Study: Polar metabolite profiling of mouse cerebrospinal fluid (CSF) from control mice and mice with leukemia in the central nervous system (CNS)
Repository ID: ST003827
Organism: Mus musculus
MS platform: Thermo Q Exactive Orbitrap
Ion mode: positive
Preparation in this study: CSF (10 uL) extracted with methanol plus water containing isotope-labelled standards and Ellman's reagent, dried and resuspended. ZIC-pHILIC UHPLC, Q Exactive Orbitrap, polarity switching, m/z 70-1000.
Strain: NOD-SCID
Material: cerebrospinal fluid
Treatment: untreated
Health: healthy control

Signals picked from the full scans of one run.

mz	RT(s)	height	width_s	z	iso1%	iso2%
150.058	378	3.4e7	24	1	5	4
156.072	378	2.5e7	24	-	-	-
275.123	378	5.6e6	30	1	13	-
162.112	378	3.3e6	24	1	8	-
203.102	380	6.1e7	27	1	9	15
138.048	380	6.7e6	24	-	-	-
119.081	381	4.5e6	13	-	-	-
292.186	381	4.4e6	21	1	15	-
158.154	381	3.8e6	21	1	13	-
138.076	383	3.8e6	32	-	-	-
221.113	383	3.6e6	27	-	-	-
102.055	384	9.7e7	16	1	4	-
120.065	384	8.5e7	36	1	4	1
222.097	384	2.1e7	63	1	8	-
90.055	384	1.4e7	11	1	3	-
143.081	384	1.2e7	27	1	7	-
125.071	384	4.1e6	82	-	-	-
138.055	384	3.7e6	24	-	-	-
74.096	386	2.5e7	16	-	-	-
170.081	386	5.4e6	22	1	11	-
245.160	389	3.4e6	25	1	13	-
112.050	391	6.9e6	19	1	5	-
194.102	392	1.9e8	43	1	7	1
141.066	392	1.9e7	17	1	6	-
158.081	392	1.0e7	21	1	7	13
244.092	392	4.8e6	17	1	10	-
176.092	394	6.4e7	21	1	7	-
159.076	394	2.5e7	17	1	5	-
146.081	394	5.0e6	22	-	-	-
193.118	394	3.6e6	29	-	-	-
161.092	400	3.4e6	63	-	-	-
88.076	402	4.3e6	8	-	-	-
171.076	403	1.2e7	29	1	7	-
148.097	403	6.4e6	16	1	7	-
74.096	406	2.5e7	8	-	-	-
74.096	411	3.7e7	32	-	-	-
178.071	411	3.5e6	6	1	11	-
178.134	413	1.5e9	16	1	11	-
179.131	413	1.5e7	16	1	10	-
191.102	413	6.3e6	43	1	8	-
